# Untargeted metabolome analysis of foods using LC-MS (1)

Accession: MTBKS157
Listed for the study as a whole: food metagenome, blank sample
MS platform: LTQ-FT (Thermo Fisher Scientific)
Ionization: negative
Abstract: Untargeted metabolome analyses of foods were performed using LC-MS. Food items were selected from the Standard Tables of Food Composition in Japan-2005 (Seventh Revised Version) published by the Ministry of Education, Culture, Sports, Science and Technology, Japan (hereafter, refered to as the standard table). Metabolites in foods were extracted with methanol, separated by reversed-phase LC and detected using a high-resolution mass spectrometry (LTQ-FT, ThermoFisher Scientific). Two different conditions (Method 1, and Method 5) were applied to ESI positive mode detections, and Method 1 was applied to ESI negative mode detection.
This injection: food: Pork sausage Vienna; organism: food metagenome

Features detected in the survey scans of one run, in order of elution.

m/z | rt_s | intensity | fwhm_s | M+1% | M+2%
420.123 | 3114 | 2.6e3 | 19 | - | -
1092.573 | 3117 | 2.7e3 | 16 | 57 | -
883.883 | 3120 | 4.1e3 | 15 | 107 | -
655.229 | 3135 | 9.3e3 | 24 | 38 | 7
783.265 | 3153 | 1.5e4 | 15 | 36 | 8
512.204 | 3162 | 5.3e3 | 18 | 23 | -
655.229 | 3171 | 3.2e3 | 21 | 36 | -
753.255 | 3174 | 2.7e3 | 15 | 38 | -
783.266 | 3177 | 1.4e4 | 18 | 38 | -
653.214 | 3180 | 7.6e3 | 21 | 41 | -
615.246 | 3183 | 2.9e3 | 18 | 31 | -
491.286 | 3200 | 4.5e3 | 21 | 27 | -
783.265 | 3215 | 2.7e4 | 15 | 35 | 7
306.077 | 3215 | 3.0e3 | 18 | - | -
233.121 | 3215 | 2.8e3 | 30 | - | -
916.320 | 3224 | 5.1e3 | 18 | 61 | -
914.304 | 3227 | 3.0e3 | 24 | 64 | -
783.265 | 3239 | 2.2e4 | 15 | 37 | 7
909.433 | 3248 | 7.0e3 | 15 | 108 | -
821.326 | 3248 | 3.9e3 | 21 | 42 | -
639.235 | 3248 | 2.7e3 | 21 | 45 | -
312.124 | 3251 | 2.9e3 | 24 | - | -
669.245 | 3260 | 3.2e3 | 24 | 44 | -
660.223 | 3266 | 1.6e4 | 15 | 27 | -
304.061 | 3266 | 3.9e3 | 15 | - | -
916.320 | 3266 | 3.1e3 | 54 | 49 | -
753.850 | 3272 | 2.8e3 | 15 | 119 | -
809.881 | 3282 | 1.4e4 | 15 | 87 | -
662.238 | 3302 | 3.0e4 | 14 | 32 | 6
356.208 | 3302 | 8.4e3 | 17 | 23 | -
626.273 | 3311 | 5.7e3 | 18 | 37 | -
821.326 | 3314 | 3.4e3 | 15 | 47 | -
508.341 | 3314 | 2.8e3 | 116 | - | -
342.135 | 3323 | 9.4e3 | 20 | 19 | -
669.245 | 3328 | 3.0e3 | 20 | 48 | -
805.330 | 3331 | 4.7e3 | 31 | 48 | -
312.119 | 3342 | 2.8e3 | 10 | - | -
1127.651 | 3345 | 4.3e3 | 37 | - | -
472.965 | 3345 | 3.0e3 | 23 | - | -
348.101 | 3347 | 1.8e4 | 20 | 26 | 35
625.255 | 3347 | 1.4e4 | 18 | 42 | -
358.130 | 3347 | 1.1e4 | 20 | 14 | -
750.119 | 3347 | 6.0e3 | 20 | 49 | 62
673.227 | 3347 | 4.8e3 | 79 | - | -
1120.627 | 3347 | 4.7e3 | 37 | - | -
1124.128 | 3347 | 4.6e3 | 37 | - | -
1122.375 | 3347 | 4.1e3 | 37 | - | -
1125.887 | 3347 | 3.3e3 | 37 | - | -
841.134 | 3347 | 3.2e3 | 40 | - | -
674.488 | 3347 | 3.1e3 | 52 | - | -
520.717 | 3347 | 2.8e3 | 55 | - | -
671.969 | 3347 | 2.8e3 | 37 | - | -
297.101 | 3350 | 1.9e4 | 23 | 16 | -
881.493 | 3350 | 8.1e3 | 23 | 44 | 15
661.232 | 3350 | 7.4e3 | 18 | 36 | 33
962.256 | 3350 | 6.5e3 | 55 | - | -
563.838 | 3350 | 4.4e3 | 55 | - | -
483.075 | 3350 | 2.9e3 | 49 | - | -
512.204 | 3350 | 2.8e3 | 21 | - | -
1027.275 | 3350 | 2.7e3 | 15 | 71 | -
474.962 | 3352 | 3.2e3 | 23 | - | -
626.273 | 3355 | 8.5e3 | 21 | 30 | -
996.480 | 3357 | 4.3e3 | 18 | 109 | -
960.959 | 3357 | 2.9e3 | 10 | 61 | -
914.304 | 3363 | 2.8e3 | 21 | 56 | -
639.235 | 3365 | 5.1e3 | 20 | 32 | -
916.320 | 3368 | 4.5e3 | 21 | - | -
925.443 | 3375 | 1.0e4 | 18 | 113 | -
1000.987 | 3375 | 5.2e3 | 18 | 100 | -
821.326 | 3381 | 3.7e3 | 18 | 47 | -
636.220 | 3384 | 6.6e3 | 18 | 36 | 10
737.260 | 3396 | 1.4e4 | 23 | 38 | 7
306.077 | 3396 | 3.2e3 | 42 | - | -
342.135 | 3404 | 2.7e4 | 20 | 19 | -
629.261 | 3404 | 5.1e3 | 17 | 38 | -
805.331 | 3404 | 2.9e3 | 20 | 41 | -
916.320 | 3416 | 4.1e3 | 20 | 49 | -
636.220 | 3428 | 5.2e3 | 18 | 34 | -
914.304 | 3434 | 2.7e3 | 18 | 49 | -
629.261 | 3442 | 8.8e3 | 20 | 34 | -
512.204 | 3442 | 3.2e3 | 18 | - | -
615.246 | 3451 | 3.1e3 | 17 | 30 | -
306.076 | 3454 | 2.8e3 | 20 | - | -
737.260 | 3457 | 9.3e3 | 20 | 39 | -
247.137 | 3465 | 2.7e3 | 31 | - | -
247.137 | 3479 | 3.2e3 | 17 | - | -
478.162 | 3482 | 5.7e3 | 17 | 23 | -
839.354 | 3482 | 2.9e3 | 17 | 54 | -
569.365 | 3497 | 2.1e4 | 550 | 15 | -
821.326 | 3497 | 5.1e3 | 17 | 35 | -
498.289 | 3500 | 7.3e3 | 17 | 21 | -
508.209 | 3503 | 2.8e3 | 26 | 39 | -
370.224 | 3511 | 3.1e3 | 20 | 29 | -
508.341 | 3520 | 4.6e3 | 452 | 35 | -
1033.518 | 3526 | 1.7e4 | 17 | 45 | 16
636.220 | 3526 | 5.5e3 | 17 | 33 | -
1023.489 | 3526 | 2.6e3 | 17 | 57 | -
480.170 | 3535 | 6.2e3 | 29 | 24 | -
464.302 | 3546 | 8.9e3 | 20 | 30 | -
382.223 | 3560 | 7.5e3 | 12 | 24 | -
